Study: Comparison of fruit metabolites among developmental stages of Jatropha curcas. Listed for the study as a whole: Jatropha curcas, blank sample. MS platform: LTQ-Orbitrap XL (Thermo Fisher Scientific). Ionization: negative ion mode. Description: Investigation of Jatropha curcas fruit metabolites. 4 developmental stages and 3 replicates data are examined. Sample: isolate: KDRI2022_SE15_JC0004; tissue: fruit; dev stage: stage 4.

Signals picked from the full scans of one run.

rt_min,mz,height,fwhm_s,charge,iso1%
16.53,208.063,1.4e5,337,-,-
16.53,1180.433,1.0e5,38,1,41
16.53,200.986,8.2e4,9,-,-
16.56,602.207,1.5e5,11,-,-
16.56,507.134,9.9e4,9,-,-
16.56,675.191,8.1e4,7,-,-
16.59,296.077,9.9e4,7,-,-
16.59,541.176,7.9e4,19,-,-
16.62,426.014,5.4e5,9,1,23
16.62,160.040,5.1e5,9,-,-
16.62,162.056,2.7e5,9,-,-
16.62,386.108,2.4e5,9,1,19
16.62,1036.372,1.4e5,11,1,54
16.62,405.139,1.2e5,11,-,-
16.62,242.022,1.2e5,9,-,-
16.62,732.061,1.0e5,12,-,-
16.62,482.022,1.0e5,14,2,86
16.62,820.440,9.6e4,5,-,-
16.65,491.027,2.7e5,12,2,38
16.65,411.126,1.5e5,7,-,-
16.65,784.148,1.0e5,18,-,-
16.68,1011.254,3.4e5,9,1,47
16.68,361.077,1.8e5,11,-,-
16.68,413.165,1.4e5,14,-,-
16.71,191.056,6.0e5,11,1,6
16.71,179.035,4.2e5,9,-,-
16.71,707.181,2.6e5,7,-,-
16.71,957.082,1.5e5,33,1,46
16.71,266.066,1.4e5,9,-,-
16.71,161.960,1.3e5,118,-,-
16.71,253.056,7.7e4,26,-,-
16.74,722.183,9.3e4,11,2,75
16.77,459.208,5.1e5,9,1,18
16.77,187.061,2.6e5,11,-,-
16.77,659.180,2.0e5,9,-,-
16.77,189.076,1.1e5,11,-,-
16.77,189.040,7.6e4,32,-,-
16.80,799.061,5.8e5,111,-,-
16.80,375.108,1.2e5,7,-,-
16.80,1203.316,1.2e5,9,1,44
16.83,1157.311,6.8e5,11,1,59
16.83,227.056,1.6e5,7,-,-
16.83,601.154,1.5e5,9,2,71
16.83,596.140,1.3e5,7,2,40
16.83,272.077,1.3e5,7,-,-
16.83,468.161,1.2e5,9,-,-
16.83,593.170,1.1e5,9,-,-
16.83,526.155,8.4e4,7,-,-
16.86,673.160,3.5e5,9,1,25
16.86,393.139,3.3e5,9,1,13
16.86,407.155,3.0e5,11,-,-
16.86,741.186,2.1e5,9,1,23
16.86,627.155,1.4e5,12,-,-
16.86,497.128,1.0e5,7,-,-
16.86,699.217,9.1e4,55,-,-
16.89,345.118,1.4e5,7,-,-
16.89,885.243,1.4e5,11,1,55
16.89,1012.774,9.2e4,12,-,-
16.89,493.155,8.1e4,9,-,-
16.89,145.050,8.0e4,18,-,-
16.89,794.706,7.9e4,11,-,-
16.92,329.087,5.0e5,7,1,17
16.92,800.065,2.3e5,102,-,-
16.92,419.118,2.2e5,9,-,-
16.92,375.092,2.1e5,9,-,-
16.92,416.155,2.0e5,9,-,-
16.92,529.168,8.9e4,37,-,-
16.92,735.066,7.9e4,14,-,-
16.95,483.077,5.6e5,12,1,22
16.95,725.191,4.6e5,9,1,36
16.95,373.113,2.6e5,9,-,-
16.95,781.108,1.1e5,7,-,-
16.95,519.053,7.6e4,7,-,-
17.00,289.056,5.1e5,9,-,-
17.00,592.159,4.9e5,9,1,32
17.00,723.191,3.0e5,9,-,-
17.00,323.134,2.7e5,9,-,-
17.00,463.019,1.5e5,11,-,-
17.00,891.244,1.3e5,7,2,111
17.00,739.186,8.8e4,11,-,-
17.00,455.155,8.3e4,9,-,-
17.00,801.067,8.2e4,40,-,-
17.00,279.027,8.2e4,9,-,-
17.03,1303.368,3.0e5,7,1,73
17.03,409.149,1.4e5,9,-,-
17.03,465.016,1.1e5,9,-,-
17.03,792.299,1.0e5,7,-,-
17.03,479.168,8.5e4,7,-,-
17.03,674.183,8.1e4,7,-,-
17.06,389.121,5.1e5,7,1,22
17.06,795.212,4.6e5,9,2,94
17.06,343.115,1.1e5,7,-,-
17.06,692.223,8.1e4,7,-,-
17.06,199.028,7.7e4,35,-,-
17.09,378.140,2.1e5,9,-,-
17.09,449.201,1.4e5,11,-,-
17.09,577.143,1.4e5,11,2,79
17.09,418.045,1.1e5,9,-,-
17.12,615.124,3.8e5,9,1,27
17.12,431.131,3.7e5,9,-,-
17.12,600.146,3.5e5,9,2,62
17.12,594.238,3.1e5,7,-,-
17.12,341.087,2.5e5,14,-,-
17.12,721.175,1.7e5,11,1,49
17.12,547.185,1.6e5,9,-,-
17.12,963.499,1.6e5,37,-,-
17.12,1028.402,1.1e5,7,-,-
17.12,1322.648,1.0e5,44,-,-
17.12,589.248,1.0e5,11,-,-
17.12,443.928,8.1e4,70,-,-
17.15,791.317,3.1e5,7,-,-
17.15,402.166,2.5e5,7,-,-
17.15,458.150,2.5e5,9,-,-
17.15,671.324,2.2e5,9,-,-
17.15,373.113,2.0e5,9,-,-
17.15,251.113,1.6e5,9,-,-
17.15,433.128,1.3e5,7,-,-
17.15,679.189,1.0e5,7,2,89
17.15,333.191,7.9e4,7,-,-
17.18,1033.408,2.8e5,9,1,54
17.18,379.114,2.1e5,7,-,-
17.18,633.072,2.0e5,9,1,37
17.18,612.264,1.0e5,7,-,-
17.18,867.234,8.9e4,18,2,80
17.21,552.191,4.0e5,9,1,28
17.21,769.202,2.6e5,11,1,41
17.21,423.051,2.3e5,9,-,-
17.21,571.238,2.1e5,7,-,-
17.21,817.477,1.8e5,9,1,67
17.21,1303.767,1.7e5,9,1,58
17.21,239.059,1.6e5,9,-,-
17.21,383.145,1.6e5,7,-,-
17.21,425.048,1.4e5,11,-,-
17.21,411.097,1.3e5,37,-,-
17.21,365.051,1.2e5,7,-,-
17.21,445.127,1.1e5,9,-,-
17.21,271.069,9.5e4,12,-,-
17.21,429.153,9.0e4,7,-,-
17.21,949.186,8.1e4,9,-,-
17.24,474.244,1.5e5,11,-,-
17.24,299.076,1.4e5,9,-,-
17.27,801.270,2.6e5,7,-,-
17.27,659.181,2.2e5,12,-,-
17.27,691.208,2.1e5,9,-,-
17.27,819.146,1.2e5,9,-,-
17.27,885.243,9.3e4,12,-,-
17.27,451.217,8.6e4,7,-,-
17.30,946.289,4.4e5,7,1,40
17.30,371.097,2.8e5,9,-,-
17.30,633.157,2.5e5,11,1,30
17.30,650.172,2.2e5,9,2,77
17.30,832.186,2.0e5,9,1,46
17.30,817.150,1.9e5,14,-,-
17.30,660.177,1.1e5,9,-,-
17.30,546.072,8.1e4,7,-,-
17.30,705.042,7.5e4,5,-,-
17.33,673.175,5.1e5,9,2,86
17.33,519.053,2.6e5,11,-,-
17.33,337.092,2.1e5,9,-,-
17.33,493.155,1.3e5,9,-,-
17.33,419.118,9.5e4,9,-,-
17.33,1301.355,9.2e4,7,-,-
17.33,619.129,8.2e4,14,-,-
17.33,703.046,7.7e4,7,-,-
17.33,681.173,7.5e4,7,-,-
17.36,285.061,2.6e5,11,1,22
17.36,158.082,1.8e5,9,-,-
17.36,202.072,1.1e5,9,-,-
17.36,468.168,1.1e5,7,-,-
17.36,375.129,8.2e4,7,-,-
17.36,551.180,7.7e4,7,-,-
17.39,475.144,5.4e5,9,1,19
17.39,586.051,5.4e5,9,2,53
17.39,541.053,4.2e5,7,2,37
17.39,741.186,2.8e5,12,1,34
17.39,627.566,2.6e5,19,2,52
17.39,656.056,1.5e5,30,2,66
17.39,1313.119,1.5e5,9,1,51
17.39,721.175,1.1e5,9,-,-
17.39,578.151,1.0e5,12,-,-
17.39,1151.067,9.9e4,16,-,-
17.39,1127.105,9.8e4,7,1,51
17.39,563.048,7.4e4,9,2,69
17.42,484.037,2.1e5,11,2,40
17.42,337.019,1.9e5,11,-,-
17.42,667.129,9.6e4,9,-,-
17.44,649.154,7.1e5,9,2,81
17.44,493.043,6.3e5,11,2,47
17.44,554.132,5.4e5,9,1,26
17.44,613.110,4.8e5,9,1,38
17.44,797.102,4.3e5,9,1,40
17.44,397.186,3.7e5,11,1,22
17.44,1155.274,2.2e5,7,-,-
17.44,672.157,2.2e5,9,2,73
17.44,1299.317,2.0e5,11,1,59
17.44,425.087,1.8e5,9,1,20
17.44,209.045,1.2e5,7,-,-
17.44,640.129,1.2e5,11,-,-
17.44,819.254,1.0e5,7,-,-
17.44,289.071,1.0e5,9,-,-
17.44,639.118,9.5e4,7,-,-
17.44,678.195,8.5e4,9,-,-
17.47,403.124,2.7e5,7,-,-
17.50,153.019,6.0e5,5,1,10
17.50,747.269,2.4e5,7,1,33
17.50,327.108,1.2e5,9,-,-
17.50,463.127,9.0e4,9,-,-
17.50,1323.648,7.6e4,26,-,-
17.53,1256.139,4.7e5,11,1,58
17.53,361.113,3.0e5,9,-,-
17.53,190.054,1.6e5,9,-,-
17.53,373.113,1.3e5,9,-,-
17.53,627.155,1.1e5,12,-,-
17.53,297.097,9.9e4,9,-,-
17.53,234.044,9.1e4,9,-,-
17.56,671.092,5.6e5,9,1,29
17.56,769.196,3.2e5,9,1,45
17.56,514.119,2.6e5,11,1,18
17.56,728.269,1.4e5,9,1,37
17.56,415.137,1.2e5,9,-,-
17.56,495.077,1.2e5,12,-,-
17.56,599.129,1.0e5,9,-,-
17.56,541.118,9.8e4,7,-,-
17.56,319.096,9.7e4,7,-,-
17.59,306.145,3.1e5,9,-,-
17.59,467.154,1.3e5,7,-,-
17.62,461.111,3.6e5,9,-,-
17.62,260.140,2.0e5,7,-,-
17.62,775.265,1.3e5,7,-,-
17.62,537.196,1.1e5,7,-,-
17.62,157.050,1.1e5,7,-,-
17.62,199.030,8.2e4,26,-,-
17.65,672.243,3.8e5,9,1,38
17.65,647.275,3.0e5,7,-,-
17.65,359.098,1.6e5,9,-,-
17.65,725.194,1.2e5,11,-,-
17.65,625.103,9.6e4,7,-,-
17.68,572.054,4.6e5,9,2,67
17.68,401.108,4.0e5,7,-,-
17.68,387.129,2.3e5,9,-,-
17.68,299.077,1.3e5,7,-,-
17.68,503.197,1.3e5,7,-,-
17.68,463.087,1.1e5,9,-,-
17.68,543.103,1.1e5,7,-,-
17.68,457.170,7.6e4,9,-,-
17.71,232.118,4.8e5,9,-,-
17.71,503.176,2.1e5,9,-,-
17.71,223.045,1.4e5,19,-,-
17.71,475.144,1.4e5,9,-,-
17.71,581.227,1.1e5,7,-,-
17.71,267.071,8.1e4,28,-,-
17.74,591.191,3.5e5,7,1,27
17.74,609.144,2.5e5,10,-,-
17.74,1153.259,2.1e5,9,1,68
17.74,651.155,1.0e5,7,-,-
17.74,577.646,9.7e4,18,-,-
17.74,761.249,7.8e4,14,-,-
17.77,318.109,3.9e5,9,-,-
17.77,576.126,3.8e5,10,2,78
17.77,633.071,2.0e5,21,1,37
17.77,967.067,1.9e5,18,1,52
17.77,403.040,1.8e5,12,2,32
17.77,654.040,1.3e5,9,2,48
17.80,417.103,7.2e5,9,1,16
17.80,463.181,2.5e5,9,-,-
17.80,649.154,1.5e5,14,2,88
17.80,501.079,1.2e5,7,-,-
17.80,1021.054,1.1e5,23,1,61
17.80,511.108,8.8e4,9,-,-
17.83,425.165,5.6e5,9,-,-
17.83,814.211,1.3e5,7,-,-
17.83,477.160,1.1e5,11,-,-
17.83,647.051,9.0e4,19,-,-
17.86,575.030,2.3e5,11,-,-
17.86,1151.067,2.1e5,14,1,60
17.86,566.024,1.8e5,12,2,54
17.86,651.082,1.5e5,16,1,41
17.86,428.193,1.1e5,7,-,-
17.86,557.019,8.2e4,18,-,-
17.88,526.155,4.4e5,11,1,35
17.88,189.076,2.5e5,9,-,-
17.88,431.118,1.9e5,9,-,-
17.88,829.072,8.9e4,28,-,-
17.88,578.152,7.8e4,25,-,-
17.91,611.160,5.2e5,9,1,25
17.91,389.144,4.2e5,9,1,17
17.91,706.576,2.7e5,7,2,48
17.91,483.029,1.3e5,26,2,68
17.94,442.924,4.1e5,12,-,-
17.94,569.073,4.1e5,114,-,-
17.94,347.007,2.5e5,11,-,-
17.94,441.930,1.7e5,11,-,-
17.94,1320.650,1.7e5,16,-,-
17.94,833.356,1.6e5,25,1,52
17.94,699.204,1.3e5,14,-,-
17.94,794.243,8.1e4,7,-,-
17.97,642.232,6.5e5,11,1,32
17.97,445.134,4.0e5,9,-,-
17.97,587.254,2.9e5,7,-,-
17.97,341.087,2.8e5,11,-,-
17.97,513.092,2.7e5,9,1,26
17.97,868.239,1.7e5,12,2,165
17.97,329.100,1.7e5,9,-,-
17.97,473.186,1.6e5,9,-,-
17.97,491.045,1.3e5,14,1,26
17.97,998.175,1.2e5,12,-,-
17.97,356.119,1.1e5,9,-,-
17.97,345.118,1.1e5,11,-,-
18.00,541.053,6.0e5,9,2,60
18.00,564.056,5.7e5,11,2,60
18.00,1083.114,3.1e5,9,1,61
18.00,1011.253,2.8e5,12,1,46
18.00,795.212,2.3e5,14,2,81
18.00,943.197,1.7e5,7,1,42
18.00,467.035,1.6e5,9,-,-
18.00,583.201,9.0e4,11,-,-
18.03,318.109,2.0e5,9,-,-
18.03,645.035,1.2e5,7,2,44
18.03,357.118,9.9e4,11,-,-
18.03,818.215,7.8e4,12,2,102
18.06,401.108,6.7e5,9,1,22
18.06,459.149,6.2e5,7,1,22
18.06,363.141,2.1e5,9,-,-
18.06,498.017,1.3e5,17,2,67
18.06,379.160,1.3e5,9,-,-
18.06,355.102,1.0e5,7,-,-
18.06,685.043,1.0e5,14,-,-
18.06,937.217,9.2e4,42,-,-
18.06,319.139,8.7e4,9,-,-
18.06,507.022,7.6e4,16,-,-
18.09,635.087,1.4e5,18,1,34
18.09,728.269,1.1e5,11,-,-
18.09,193.050,7.3e4,11,-,-
18.12,950.088,4.6e5,9,-,-
18.12,572.064,1.6e5,35,-,-
18.12,474.540,1.0e5,7,-,-
18.12,715.221,8.2e4,23,-,-
18.12,747.270,8.1e4,7,-,-
18.12,491.175,7.7e4,7,-,-
18.15,647.051,1.6e5,9,-,-
18.15,461.165,1.3e5,7,-,-
18.15,975.093,9.8e4,19,-,-
18.15,940.048,8.8e4,11,2,68
18.15,487.043,8.6e4,10,-,-
18.15,485.046,8.6e4,28,-,-
18.15,445.098,8.1e4,9,-,-
18.15,444.921,8.0e4,49,-,-
18.18,793.185,4.2e5,12,2,87
18.18,958.563,2.9e5,25,2,70
18.18,786.187,8.4e4,10,-,-
18.21,1072.300,5.0e5,12,1,62
18.21,759.168,4.9e5,10,1,32
18.21,360.177,3.0e5,10,-,-
18.21,597.181,2.5e5,9,1,37
18.21,199.061,1.9e5,9,-,-
18.21,477.160,1.6e5,10,-,-
18.21,341.087,1.1e5,9,-,-
18.21,417.139,1.1e5,7,-,-
18.24,672.319,6.8e5,7,1,37
18.24,943.160,2.7e5,10,1,39
18.24,732.061,1.0e5,14,2,71
18.26,1125.088,6.6e5,9,1,59
18.26,915.254,4.8e5,9,1,46
18.26,562.040,1.7e5,9,2,41
18.26,1218.357,1.4e5,9,1,69
18.26,905.225,1.2e5,11,1,65
18.26,387.129,1.1e5,11,-,-
18.26,1089.219,9.3e4,11,1,53
18.29,958.061,3.4e5,23,-,-
18.29,439.160,2.6e5,9,-,-
18.29,523.165,2.0e5,11,-,-
18.29,627.170,1.8e5,12,1,32
18.29,650.795,1.5e5,9,-,-
18.29,1113.125,9.6e4,9,-,-
18.29,485.165,8.2e4,7,-,-
18.32,674.201,4.0e5,9,-,-
18.32,545.061,2.2e5,9,-,-
18.32,361.069,1.9e5,9,-,-
18.32,766.284,1.4e5,9,1,35
18.32,503.139,1.3e5,9,-,-
18.32,419.155,1.1e5,7,-,-
18.32,547.058,9.4e4,7,-,-
18.32,637.144,8.9e4,9,-,-
18.35,1151.067,6.6e5,12,1,61
18.35,293.123,3.5e5,9,-,-
18.35,576.126,2.4e5,9,2,69
18.35,566.025,1.1e5,12,2,50
18.35,453.152,1.1e5,9,-,-
18.38,663.191,6.9e5,9,1,31
18.38,755.275,2.3e5,9,1,50
18.38,315.025,2.0e5,10,-,-
18.38,774.187,1.7e5,9,-,-
18.38,324.030,1.7e5,10,2,30
18.38,722.183,7.9e4,10,-,-
18.38,495.113,7.6e4,10,-,-
18.38,757.130,7.4e4,10,2,87
18.41,465.103,3.8e5,14,1,29
18.41,1214.304,1.3e5,8,-,-
18.41,1061.291,1.0e5,14,1,51
18.41,405.079,1.0e5,15,-,-
